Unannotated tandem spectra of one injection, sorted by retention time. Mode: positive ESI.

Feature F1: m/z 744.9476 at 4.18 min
290.9012 : 123, 292.8991 : 104, 294.8969 : 23,
349.9748 : 981, 350.9779 : 116, 351.9726 : 1000,
352.9762 : 118, 353.9706 : 171

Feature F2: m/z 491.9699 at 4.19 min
97.0640 : 23, 98.0715 : 64, 109.0636 : 51,
110.0715 : 1000, 111.0745 : 59, 127.0979 : 43,
153.0772 : 94, 489.9721 : 149, 491.9699 : 346

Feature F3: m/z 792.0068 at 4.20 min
210.9752 : 23, 214.9707 : 45, 216.9686 : 38,
256.9811 : 167, 258.9786 : 133, 316.0544 : 1000,
317.0577 : 126, 318.0525 : 755, 319.0560 : 79,
351.9730 : 38

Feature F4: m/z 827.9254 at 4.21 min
290.9018 : 30, 292.8995 : 71, 294.8976 : 29,
349.9753 : 434, 350.9790 : 57, 351.9732 : 1000,
352.9766 : 119, 353.9718 : 391, 354.9744 : 47

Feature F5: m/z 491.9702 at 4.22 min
97.0637 : 21, 98.0717 : 56, 109.0636 : 52,
110.0714 : 1000, 111.0743 : 57, 127.0980 : 43,
153.0771 : 93, 489.9716 : 161, 491.9695 : 364

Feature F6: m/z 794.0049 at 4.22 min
214.9701 : 50, 216.9680 : 63, 256.9807 : 176,
258.9787 : 203, 316.0546 : 857, 317.0580 : 146,
318.0522 : 1000, 319.0551 : 160, 351.9736 : 42

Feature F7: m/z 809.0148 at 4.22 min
214.9699 : 44, 216.9686 : 56, 256.9801 : 197,
258.9789 : 209, 316.0543 : 860, 317.0580 : 143,
318.0522 : 1000, 319.0556 : 145

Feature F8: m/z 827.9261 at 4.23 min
290.9022 : 33, 292.8997 : 73, 294.8972 : 28,
349.9748 : 441, 350.9783 : 59, 351.9729 : 1000,
352.9763 : 132, 353.9710 : 402, 354.9743 : 47

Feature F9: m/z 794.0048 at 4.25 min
214.9705 : 52, 216.9689 : 43, 256.9810 : 196,
258.9792 : 203, 316.0545 : 902, 317.0576 : 146,
318.0526 : 1000, 319.0560 : 122, 351.9737 : 44,
353.9712 : 34

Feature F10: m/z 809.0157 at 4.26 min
214.9700 : 54, 216.9682 : 47, 256.9808 : 155,
258.9789 : 215, 316.0550 : 835, 317.0585 : 122,
318.0526 : 1000, 319.0553 : 138

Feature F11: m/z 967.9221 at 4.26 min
98.0718 : 46, 110.0717 : 921, 127.0982 : 92,
153.0773 : 164, 489.9727 : 479, 490.9752 : 109,
491.9709 : 1000, 492.9738 : 209, 493.9690 : 438,
494.9716 : 64

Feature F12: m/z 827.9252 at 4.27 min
290.9016 : 33, 292.8997 : 68, 294.8979 : 28,
349.9754 : 428, 350.9793 : 58, 351.9731 : 1000,
352.9766 : 126, 353.9712 : 374, 354.9748 : 46

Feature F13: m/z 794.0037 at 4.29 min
214.9707 : 47, 216.9687 : 50, 256.9808 : 167,
258.9792 : 212, 316.0548 : 856, 317.0577 : 136,
318.0528 : 1000, 319.0562 : 134, 351.9740 : 88,
353.9717 : 45

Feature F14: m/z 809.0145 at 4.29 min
214.9710 : 52, 216.9687 : 53, 256.9811 : 192,
258.9789 : 226, 316.0548 : 960, 317.0587 : 157,
318.0527 : 1000, 319.0559 : 150

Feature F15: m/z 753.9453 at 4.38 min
292.8995 : 106, 294.8974 : 153, 349.9756 : 20,
350.9786 : 21, 351.9733 : 666, 352.9768 : 179,
353.9712 : 1000, 354.9744 : 169

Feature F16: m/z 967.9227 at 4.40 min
110.0716 : 817, 127.0985 : 88, 153.0774 : 136,
489.9731 : 437, 490.9764 : 88, 491.9707 : 1000,
492.9743 : 171, 493.9689 : 413, 494.9718 : 66,
496.0016 : 53

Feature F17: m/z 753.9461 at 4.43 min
292.8999 : 110, 294.8979 : 154, 295.9015 : 22,
351.9736 : 701, 352.9770 : 179, 353.9716 : 1000,
354.9752 : 167

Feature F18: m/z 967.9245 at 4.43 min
110.0717 : 801, 127.0983 : 91, 153.0776 : 141,
489.9735 : 458, 490.9764 : 100, 491.9712 : 1000,
492.9729 : 151, 493.9696 : 443, 494.9717 : 61,
496.0020 : 88

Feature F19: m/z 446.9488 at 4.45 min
95.0609 : 1000, 96.0642 : 53, 112.0873 : 222,
138.0664 : 200, 165.0771 : 40, 262.8701 : 40,
264.8691 : 90, 266.8675 : 38, 444.9518 : 387,
446.9495 : 913

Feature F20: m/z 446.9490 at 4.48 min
95.0609 : 1000, 96.0640 : 63, 112.0873 : 197,
138.0665 : 195, 165.0778 : 35, 262.8706 : 37,
264.8689 : 85, 266.8661 : 41, 444.9512 : 391,
446.9495 : 887

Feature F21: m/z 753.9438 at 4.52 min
292.8998 : 109, 293.9028 : 20, 294.8979 : 147,
349.9756 : 23, 351.9734 : 657, 352.9767 : 179,
353.9715 : 1000, 354.9744 : 174

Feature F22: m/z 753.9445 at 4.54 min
292.9000 : 108, 293.9028 : 20, 294.8976 : 151,
295.9012 : 23, 351.9734 : 678, 352.9767 : 180,
353.9714 : 1000, 354.9747 : 177

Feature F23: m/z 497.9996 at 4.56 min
98.0607 : 190, 110.0715 : 80, 114.1030 : 54,
157.1086 : 229, 200.1146 : 93, 294.8796 : 160,
296.8779 : 82, 494.9726 : 63, 496.0022 : 1000,
498.0004 : 515

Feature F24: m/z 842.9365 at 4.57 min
290.9016 : 36, 292.9001 : 60, 294.8978 : 24,
349.9757 : 521, 350.9787 : 72, 351.9735 : 1000,
352.9774 : 108, 353.9717 : 368, 354.9746 : 44

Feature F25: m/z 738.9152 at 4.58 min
290.9009 : 126, 292.9007 : 93, 349.9755 : 1000,
350.9780 : 48, 351.9736 : 689, 352.9774 : 88,
353.9717 : 239

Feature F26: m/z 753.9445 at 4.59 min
292.8997 : 109, 293.9035 : 20, 294.8979 : 155,
351.9735 : 674, 352.9771 : 182, 353.9715 : 1000,
354.9748 : 177

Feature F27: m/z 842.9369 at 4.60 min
290.9021 : 27, 292.9003 : 60, 294.8984 : 27,
349.9756 : 534, 350.9788 : 71, 351.9734 : 1000,
352.9770 : 126, 353.9719 : 347, 354.9741 : 43

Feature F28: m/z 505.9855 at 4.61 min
96.0561 : 271, 97.0639 : 157, 110.0718 : 301,
122.0719 : 107, 124.0874 : 1000, 141.1137 : 164,
167.0933 : 447, 294.8802 : 93, 503.9889 : 309,
505.9864 : 707

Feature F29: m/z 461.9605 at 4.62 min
110.0716 : 1000, 111.0753 : 42, 459.9621 : 184,
461.9606 : 421

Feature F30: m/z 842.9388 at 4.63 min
290.9018 : 35, 292.9001 : 61, 294.8979 : 27,
349.9758 : 490, 350.9787 : 69, 351.9735 : 1000,
352.9766 : 114, 353.9718 : 329, 354.9755 : 36

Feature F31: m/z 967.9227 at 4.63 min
110.0716 : 964, 127.0980 : 99, 153.0771 : 183,
489.9734 : 463, 490.9763 : 85, 491.9709 : 1000,
492.9731 : 193, 493.9695 : 459, 494.0017 : 286,
496.0021 : 302

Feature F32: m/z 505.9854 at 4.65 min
96.0559 : 269, 97.0634 : 138, 110.0715 : 299,
122.0717 : 99, 124.0871 : 1000, 141.1138 : 186,
167.0928 : 518, 294.8790 : 99, 503.9883 : 386,
505.9864 : 842

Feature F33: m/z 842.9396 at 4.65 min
290.9015 : 31, 292.8999 : 57, 294.8980 : 22,
349.9755 : 484, 350.9796 : 67, 351.9733 : 1000,
352.9771 : 113, 353.9713 : 331, 354.9751 : 35

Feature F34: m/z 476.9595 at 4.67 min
95.0610 : 1000, 96.0640 : 53, 112.0872 : 367,
138.0664 : 516, 165.0773 : 113, 292.8815 : 87,
294.8795 : 172, 296.8775 : 72, 474.9615 : 191,
476.9596 : 475

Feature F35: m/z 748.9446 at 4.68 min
290.9016 : 55, 292.8996 : 120, 294.8981 : 43,
349.9754 : 420, 350.9787 : 63, 351.9732 : 1000,
352.9767 : 126, 353.9713 : 373, 354.9748 : 47

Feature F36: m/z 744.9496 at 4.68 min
290.9021 : 121, 292.8999 : 125, 294.8978 : 23,
349.9755 : 971, 350.9793 : 112, 351.9735 : 1000,
352.9769 : 92, 353.9719 : 170

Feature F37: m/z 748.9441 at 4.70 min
290.9016 : 56, 292.8994 : 119, 294.8977 : 46,
349.9751 : 417, 350.9784 : 68, 351.9730 : 1000,
352.9763 : 121, 353.9711 : 372, 354.9746 : 41

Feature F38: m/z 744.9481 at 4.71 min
290.9018 : 113, 292.8996 : 125, 294.8982 : 24,
349.9752 : 991, 350.9785 : 116, 351.9731 : 1000,
352.9766 : 95, 353.9714 : 178

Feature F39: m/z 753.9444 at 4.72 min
292.9000 : 103, 294.8979 : 138, 351.9734 : 676,
352.9767 : 185, 353.9713 : 1000, 354.9747 : 177

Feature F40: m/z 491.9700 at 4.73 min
98.0714 : 70, 109.0638 : 55, 110.0715 : 1000,
111.0744 : 66, 127.0980 : 47, 153.0772 : 109,
157.1084 : 37, 292.8813 : 35, 489.9720 : 201,
491.9701 : 447

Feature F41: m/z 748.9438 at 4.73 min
290.9016 : 56, 292.8994 : 119, 294.8976 : 45,
349.9752 : 414, 350.9785 : 61, 351.9730 : 1000,
352.9765 : 125, 353.9711 : 364, 354.9744 : 42

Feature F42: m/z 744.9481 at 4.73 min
290.9017 : 117, 292.8992 : 124, 294.8973 : 22,
349.9750 : 981, 350.9785 : 114, 351.9729 : 1000,
352.9765 : 97, 353.9712 : 167

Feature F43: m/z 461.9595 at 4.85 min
98.0717 : 27, 110.0714 : 1000, 111.0743 : 48,
127.0975 : 23, 459.9620 : 185, 461.9597 : 446

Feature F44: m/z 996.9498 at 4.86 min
110.0717 : 161, 124.0870 : 168, 141.1137 : 189,
167.0928 : 255, 494.0039 : 311, 496.0020 : 439,
503.9885 : 484, 505.9861 : 1000, 506.9891 : 191,
507.9843 : 434

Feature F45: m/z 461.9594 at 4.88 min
98.0717 : 33, 110.0714 : 1000, 111.0744 : 55,
127.0982 : 21, 459.9616 : 194, 461.9598 : 447

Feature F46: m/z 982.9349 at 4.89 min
110.0714 : 753, 127.0980 : 90, 153.0774 : 133,
489.9731 : 472, 491.9707 : 1000, 492.9741 : 167,
493.9702 : 414, 494.0027 : 537, 496.0022 : 618,
498.0002 : 106

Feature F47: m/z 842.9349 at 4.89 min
110.0715 : 24, 290.9024 : 29, 292.8993 : 63,
349.9752 : 510, 350.9784 : 74, 351.9731 : 1000,
352.9766 : 106, 353.9714 : 345, 354.9752 : 47,
461.9594 : 22

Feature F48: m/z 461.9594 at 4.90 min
98.0716 : 40, 110.0714 : 1000, 111.0746 : 52,
127.0979 : 20, 459.9620 : 180, 461.9598 : 423

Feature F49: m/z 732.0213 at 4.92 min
110.0714 : 20, 290.9018 : 52, 292.8994 : 101,
294.8979 : 31, 349.9753 : 500, 350.9787 : 71,
351.9729 : 1000, 352.9762 : 122, 353.9714 : 286,
354.9747 : 27

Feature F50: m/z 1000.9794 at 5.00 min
98.0602 : 66, 131.1292 : 28, 157.1085 : 47,
294.8790 : 24, 494.0031 : 469, 495.0068 : 86,
496.0014 : 1000, 497.0046 : 170, 497.9999 : 413,
499.0025 : 61

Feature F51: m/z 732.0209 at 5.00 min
290.9011 : 63, 292.8994 : 99, 294.8980 : 32,
349.9757 : 496, 350.9791 : 66, 351.9731 : 1000,
352.9763 : 118, 353.9711 : 282, 354.9739 : 32

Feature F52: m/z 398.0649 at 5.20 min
110.0713 : 1000, 111.0740 : 73, 124.0872 : 65,
187.9655 : 106, 211.9830 : 71, 213.9807 : 81,
294.8782 : 106, 395.9637 : 299, 396.0671 : 362,
398.0645 : 390

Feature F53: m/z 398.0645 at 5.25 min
110.0716 : 1000, 185.9681 : 80, 187.9660 : 146,
213.9810 : 88, 290.8844 : 74, 294.8794 : 182,
296.8773 : 94, 395.9634 : 467, 396.0670 : 348,
398.0650 : 454

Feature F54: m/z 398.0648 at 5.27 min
110.0714 : 1000, 111.0744 : 54, 187.9657 : 92,
211.9828 : 60, 213.9813 : 64, 294.8789 : 123,
296.8773 : 76, 395.9631 : 333, 396.0672 : 340,
398.0649 : 385

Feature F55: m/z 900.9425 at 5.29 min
155.1289 : 70, 181.1089 : 76, 393.9652 : 481,
394.9684 : 69, 395.9629 : 1000, 396.9666 : 132,
397.9613 : 395, 518.0046 : 153, 520.0023 : 315,
522.0003 : 126

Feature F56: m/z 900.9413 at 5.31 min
181.1085 : 73, 393.9652 : 482, 394.9683 : 74,
395.9631 : 1000, 396.0675 : 92, 396.9665 : 135,
397.9613 : 408, 518.0041 : 125, 520.0017 : 253,
522.0001 : 117

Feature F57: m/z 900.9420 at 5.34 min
393.9651 : 483, 394.9683 : 70, 395.9630 : 1000,
396.0680 : 64, 396.9662 : 124, 397.9611 : 397,
398.0648 : 57, 518.0042 : 68, 520.0021 : 129,
522.0010 : 61

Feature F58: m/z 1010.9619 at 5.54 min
124.0873 : 132, 141.1139 : 156, 167.0931 : 206,
503.9891 : 472, 504.9927 : 97, 505.9868 : 1000,
506.9897 : 184, 507.9852 : 433, 508.9884 : 69,
510.0182 : 76

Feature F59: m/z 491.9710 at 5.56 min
98.0609 : 82, 110.0719 : 1000, 111.0752 : 71,
138.1028 : 61, 153.0778 : 91, 157.1090 : 104,
200.1150 : 59, 292.8820 : 81, 489.9848 : 156,
491.9745 : 344

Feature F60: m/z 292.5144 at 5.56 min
72.0819 : 353, 192.0292 : 359, 197.9689 : 991,
199.9664 : 1000, 205.0377 : 644, 219.0419 : 498,
233.0573 : 973, 243.0778 : 716, 261.0884 : 668,
278.8862 : 534

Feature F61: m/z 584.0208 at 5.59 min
128.0712 : 171, 206.0457 : 140, 230.0457 : 190,
235.0724 : 852, 236.0753 : 108, 243.0774 : 551,
261.0884 : 444, 323.9428 : 148, 582.0269 : 492,
584.0242 : 1000

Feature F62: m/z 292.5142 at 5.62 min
110.0715 : 462, 197.9677 : 698, 199.9651 : 1000,
205.0367 : 423, 219.0404 : 648, 233.0562 : 733,
234.0637 : 542, 243.0770 : 929, 261.0865 : 520,
278.8840 : 784

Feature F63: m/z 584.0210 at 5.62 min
128.0706 : 162, 206.0449 : 147, 230.0453 : 194,
235.0714 : 853, 243.0766 : 538, 261.0874 : 485,
278.8836 : 125, 323.9417 : 145, 582.0245 : 537,
584.0226 : 1000

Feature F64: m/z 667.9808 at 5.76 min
221.0553 : 227, 273.0737 : 229, 286.0816 : 480,
303.1087 : 334, 329.0877 : 961, 330.0913 : 154,
356.0987 : 167, 372.0936 : 191, 665.9830 : 466,
667.9807 : 1000

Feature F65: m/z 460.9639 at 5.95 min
82.0523 : 41, 95.0599 : 1000, 96.0630 : 65,
112.0861 : 233, 138.0650 : 232, 276.8840 : 58,
278.8818 : 123, 280.8800 : 51, 458.9628 : 429,
460.9608 : 988

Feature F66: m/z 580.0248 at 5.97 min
134.0701 : 258, 136.0857 : 449, 151.0965 : 562,
166.0959 : 827, 209.1013 : 275, 545.9951 : 498,
547.9929 : 1000, 548.9960 : 195, 549.9920 : 473,
580.0209 : 147

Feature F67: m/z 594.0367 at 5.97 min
136.0856 : 212, 148.0855 : 1000, 150.0648 : 278,
152.0804 : 647, 165.1118 : 279, 182.0908 : 267,
531.9790 : 308, 560.0091 : 311, 562.0057 : 654,
563.9982 : 391

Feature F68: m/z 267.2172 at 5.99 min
98.0706 : 60, 110.0703 : 1000, 111.0730 : 49,
124.0856 : 88, 267.2154 : 796

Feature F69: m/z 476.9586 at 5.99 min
95.0596 : 434, 110.0703 : 1000, 111.0732 : 63,
112.0859 : 242, 138.0648 : 163, 292.8779 : 46,
294.8760 : 106, 473.9726 : 156, 474.9589 : 133,
476.9568 : 316

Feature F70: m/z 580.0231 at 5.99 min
134.0700 : 286, 136.0856 : 478, 151.0963 : 584,
166.0959 : 907, 209.1012 : 266, 545.9944 : 521,
547.9922 : 1000, 548.9959 : 190, 549.9910 : 467,
580.0223 : 140

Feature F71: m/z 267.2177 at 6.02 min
98.0706 : 44, 110.0705 : 1000, 111.0733 : 55,
124.0858 : 60, 267.2161 : 738

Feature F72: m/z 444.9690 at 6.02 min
98.0706 : 33, 110.0704 : 1000, 111.0731 : 49,
127.0967 : 24, 237.9602 : 64, 239.9583 : 59,
318.8766 : 23, 442.9678 : 128, 444.9659 : 320

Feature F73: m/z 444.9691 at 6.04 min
98.0710 : 34, 110.0707 : 1000, 111.0735 : 51,
127.0971 : 24, 237.9610 : 65, 239.9591 : 61,
318.8778 : 22, 442.9691 : 134, 444.9672 : 322

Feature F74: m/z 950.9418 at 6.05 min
110.0707 : 379, 111.0735 : 20, 473.9745 : 470,
474.9773 : 92, 475.9726 : 1000, 476.9751 : 170,
477.9707 : 407, 478.9735 : 58

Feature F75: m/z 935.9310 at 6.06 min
110.0706 : 515, 111.0736 : 27, 127.0970 : 21,
460.9619 : 36, 473.9743 : 464, 474.9771 : 86,
475.9723 : 1000, 476.9748 : 176, 477.9706 : 427,
478.9728 : 61

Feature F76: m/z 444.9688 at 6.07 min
98.0713 : 31, 110.0708 : 1000, 111.0737 : 51,
127.0973 : 22, 237.9613 : 61, 239.9593 : 54,
318.8778 : 23, 442.9696 : 128, 444.9676 : 313

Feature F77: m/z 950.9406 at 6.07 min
110.0708 : 393, 111.0736 : 20, 473.9754 : 477,
474.9782 : 90, 475.9735 : 1000, 476.9762 : 175,
477.9716 : 412, 478.9744 : 61

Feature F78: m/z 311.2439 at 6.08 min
110.0707 : 1000, 111.0743 : 55, 122.0697 : 58,
311.2430 : 823

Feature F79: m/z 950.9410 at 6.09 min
110.0711 : 397, 111.0738 : 24, 473.9763 : 491,
474.9791 : 96, 475.9743 : 1000, 476.9771 : 182,
477.9724 : 433, 478.9753 : 63

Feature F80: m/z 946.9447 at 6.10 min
110.0709 : 421, 473.9762 : 882, 474.9794 : 127,
475.9744 : 1000, 476.9775 : 103, 477.9726 : 172

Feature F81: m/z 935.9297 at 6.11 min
110.0710 : 531, 111.0738 : 25, 460.9636 : 29,
473.9764 : 459, 474.9789 : 86, 475.9742 : 1000,
476.9774 : 153, 477.9724 : 437, 478.9747 : 54

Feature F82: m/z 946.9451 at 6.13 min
110.0711 : 414, 473.9770 : 890, 474.9800 : 126,
475.9749 : 1000, 476.9777 : 98, 477.9729 : 175

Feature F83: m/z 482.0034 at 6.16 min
95.0605 : 42, 98.0709 : 41, 110.0713 : 872,
111.0741 : 412, 127.0975 : 21, 478.9761 : 1000,
479.9788 : 188, 482.0046 : 35

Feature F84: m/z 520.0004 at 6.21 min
110.0716 : 64, 122.0715 : 1000, 123.0744 : 64,
139.0983 : 57, 165.0778 : 45, 485.9780 : 137,
487.9759 : 284, 488.9792 : 50, 489.9741 : 148,
520.0024 : 62

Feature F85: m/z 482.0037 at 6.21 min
95.0606 : 27, 98.0713 : 43, 110.0713 : 896,
111.0741 : 416, 127.0978 : 21, 478.9764 : 1000,
479.9797 : 183, 482.0055 : 50

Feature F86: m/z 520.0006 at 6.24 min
110.0717 : 45, 122.0715 : 1000, 123.0745 : 70,
139.0983 : 60, 165.0775 : 57, 485.9778 : 129,
487.9762 : 272, 488.9786 : 50, 489.9741 : 138,
520.0014 : 58

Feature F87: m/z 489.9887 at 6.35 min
96.0561 : 188, 97.0637 : 104, 110.0715 : 505,
122.0715 : 139, 124.0871 : 1000, 125.0901 : 75,
141.1137 : 210, 167.0931 : 187, 487.9936 : 328,
489.9912 : 712

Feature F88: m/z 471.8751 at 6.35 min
69.0452 : 22, 83.0607 : 35, 93.0451 : 36,
97.0637 : 25, 98.0714 : 109, 110.0718 : 1000,
110.1509 : 26, 111.0742 : 86, 127.0979 : 54,
153.0770 : 45

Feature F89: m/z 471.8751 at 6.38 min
69.0453 : 20, 83.0608 : 33, 93.0452 : 33,
97.0638 : 23, 98.0716 : 100, 110.0719 : 1000,
110.1511 : 24, 111.0744 : 84, 127.0981 : 52,
153.0773 : 42

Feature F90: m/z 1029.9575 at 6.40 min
110.0717 : 294, 473.9792 : 494, 474.9819 : 99,
475.9772 : 1000, 476.9804 : 174, 477.9753 : 408,
478.9787 : 61

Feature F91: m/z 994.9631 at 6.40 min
110.0716 : 388, 122.0716 : 527, 136.0873 : 168,
473.9794 : 718, 475.9770 : 1000, 477.9756 : 242,
487.9774 : 201, 518.0030 : 164, 520.0030 : 322,
522.0018 : 142

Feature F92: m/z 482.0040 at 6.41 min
95.0608 : 30, 98.0712 : 57, 110.0716 : 887,
111.0745 : 423, 127.0979 : 32, 278.8848 : 25,
478.9774 : 1000, 479.9821 : 180, 480.0051 : 179,
482.0064 : 96

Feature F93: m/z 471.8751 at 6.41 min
83.0610 : 30, 93.0452 : 29, 97.0639 : 21,
98.0716 : 92, 110.0719 : 1000, 110.1511 : 23,
111.0744 : 73, 127.0981 : 49, 153.0776 : 39

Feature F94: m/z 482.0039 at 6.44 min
95.0610 : 31, 98.0719 : 69, 110.0717 : 913,
111.0744 : 433, 127.0982 : 57, 278.8847 : 30,
478.9781 : 1000, 479.9838 : 180, 480.0058 : 205,
482.0069 : 106

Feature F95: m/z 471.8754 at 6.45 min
83.0610 : 26, 93.0453 : 27, 98.0718 : 81,
110.0719 : 1000, 111.0745 : 67, 127.0982 : 45,
153.0775 : 35

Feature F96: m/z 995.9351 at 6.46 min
110.0718 : 373, 122.0718 : 295, 136.0874 : 140,
473.9797 : 569, 474.9821 : 107, 475.9777 : 1000,
476.9770 : 147, 477.9757 : 292, 487.9784 : 139,
520.0031 : 196

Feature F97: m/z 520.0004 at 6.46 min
110.0719 : 44, 122.0718 : 1000, 123.0747 : 74,
139.0984 : 56, 165.0779 : 65, 485.9796 : 165,
487.9777 : 339, 488.9804 : 63, 489.9758 : 154,
520.0043 : 50

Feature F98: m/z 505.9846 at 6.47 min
96.0562 : 221, 97.0638 : 78, 110.0718 : 193,
124.0873 : 1000, 141.1140 : 253, 167.0933 : 369,
292.8825 : 79, 294.8802 : 152, 503.9908 : 368,
505.9884 : 783

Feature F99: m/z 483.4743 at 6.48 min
98.0719 : 426, 110.0719 : 598, 122.0716 : 229,
124.0874 : 1000, 127.0982 : 376, 141.1140 : 402,
167.0934 : 316, 294.8792 : 262, 481.0101 : 214,
483.4776 : 420

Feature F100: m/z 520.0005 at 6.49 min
110.0717 : 46, 122.0717 : 1000, 123.0746 : 80,
139.0982 : 58, 165.0775 : 67, 485.9792 : 177,
487.9773 : 369, 488.9799 : 67, 489.9751 : 172,
520.0035 : 53

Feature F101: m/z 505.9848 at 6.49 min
96.0562 : 205, 97.0637 : 82, 110.0717 : 190,
124.0872 : 1000, 141.1137 : 250, 167.0931 : 379,
292.8819 : 78, 294.8798 : 160, 503.9899 : 387,
505.9877 : 795

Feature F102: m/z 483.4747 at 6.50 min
98.0718 : 438, 110.0717 : 631, 122.0716 : 198,
124.0874 : 1000, 127.0982 : 427, 136.0872 : 191,
141.1142 : 372, 167.0931 : 278, 294.8801 : 244,
483.4778 : 375

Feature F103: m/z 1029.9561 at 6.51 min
110.0717 : 304, 473.9792 : 469, 474.9820 : 90,
475.9774 : 1000, 476.9800 : 182, 477.9755 : 413,
478.9784 : 60, 505.9885 : 27

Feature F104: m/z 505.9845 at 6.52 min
96.0561 : 220, 97.0637 : 78, 110.0717 : 195,
124.0873 : 1000, 141.1138 : 238, 167.0932 : 395,
292.8818 : 83, 294.8799 : 161, 503.9901 : 344,
505.9877 : 724

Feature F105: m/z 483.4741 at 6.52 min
98.0717 : 416, 110.0716 : 593, 122.0717 : 229,
124.0872 : 1000, 127.0982 : 422, 136.0873 : 295,
141.1137 : 360, 167.0932 : 282, 294.8801 : 271,
483.4772 : 369

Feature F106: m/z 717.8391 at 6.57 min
278.8841 : 304, 292.8814 : 236, 294.8793 : 524,
296.8770 : 214, 376.9497 : 163, 378.9482 : 436,
380.9461 : 160, 405.9590 : 137, 715.8446 : 586,
717.8420 : 1000

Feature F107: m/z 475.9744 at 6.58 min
83.0607 : 27, 93.0451 : 24, 95.0607 : 24,
98.0715 : 72, 110.0715 : 1000, 111.0743 : 100,
127.0978 : 39, 153.0773 : 32, 473.9773 : 338,
475.9756 : 741

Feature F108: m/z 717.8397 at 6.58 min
276.8860 : 137, 278.8842 : 308, 292.8809 : 227,
294.8788 : 539, 296.8768 : 205, 376.9498 : 187,
378.9475 : 438, 380.9461 : 149, 715.8433 : 570,
717.8412 : 1000

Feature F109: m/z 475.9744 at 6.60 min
83.0609 : 23, 95.0607 : 26, 98.0715 : 59,
110.0714 : 1000, 111.0742 : 79, 127.0979 : 32,
153.0772 : 25, 473.9774 : 277, 475.9756 : 639

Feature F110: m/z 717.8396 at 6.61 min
278.8837 : 303, 292.8810 : 210, 294.8788 : 510,
296.8766 : 189, 376.9497 : 177, 378.9476 : 417,
380.9457 : 144, 405.9583 : 128, 715.8430 : 595,
717.8411 : 1000

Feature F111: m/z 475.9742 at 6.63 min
83.0609 : 20, 95.0606 : 30, 98.0715 : 54,
110.0713 : 1000, 111.0742 : 73, 127.0980 : 27,
153.0771 : 21, 473.9773 : 240, 475.9755 : 561

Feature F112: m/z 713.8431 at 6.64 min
276.8858 : 624, 278.8838 : 590, 292.8811 : 1000,
294.8791 : 957, 296.8771 : 174, 376.9497 : 772,
378.9476 : 751, 403.9604 : 265, 405.9585 : 266,
713.8449 : 774

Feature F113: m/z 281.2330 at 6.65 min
98.0715 : 51, 110.0714 : 1000, 111.0755 : 49,
281.2335 : 887

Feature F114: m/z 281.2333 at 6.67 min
98.0716 : 56, 110.0714 : 1000, 111.0740 : 59,
127.0982 : 25, 281.2339 : 743

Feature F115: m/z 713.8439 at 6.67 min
240.9727 : 146, 276.8859 : 576, 278.8837 : 581,
292.8810 : 1000, 294.8787 : 960, 376.9502 : 767,
378.9478 : 714, 403.9607 : 234, 405.9588 : 262,
713.8454 : 830

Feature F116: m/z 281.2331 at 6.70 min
98.0714 : 84, 110.0715 : 1000, 111.0746 : 56,
127.0983 : 26, 281.2344 : 773

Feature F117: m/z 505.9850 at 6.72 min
96.0560 : 303, 97.0635 : 103, 110.0716 : 201,
124.0872 : 1000, 125.0880 : 92, 141.1136 : 366,
167.0929 : 503, 294.8797 : 173, 503.9898 : 557,
505.9879 : 940

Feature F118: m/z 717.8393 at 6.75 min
276.8862 : 121, 278.8843 : 293, 292.8814 : 200,
294.8793 : 461, 296.8773 : 183, 376.9503 : 145,
378.9483 : 352, 380.9466 : 132, 715.8442 : 603,
717.8424 : 1000

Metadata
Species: Verongula (sponge)
Study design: Marine sponges of many genera from several tropical locations were profiled by LC-MS/MS to study bromotyrosine alkaloids and their link to the microbiome. The design is observational, comparing sponge genera, with technical replicate injections per specimen.
Sample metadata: setting: Florida Keys; material: frozen sponge tissue; extract: dichloromethane-methanol (1:1); method: C18 reversed phase, positive ESI, Bruker ImpactII Qq-TOF
Data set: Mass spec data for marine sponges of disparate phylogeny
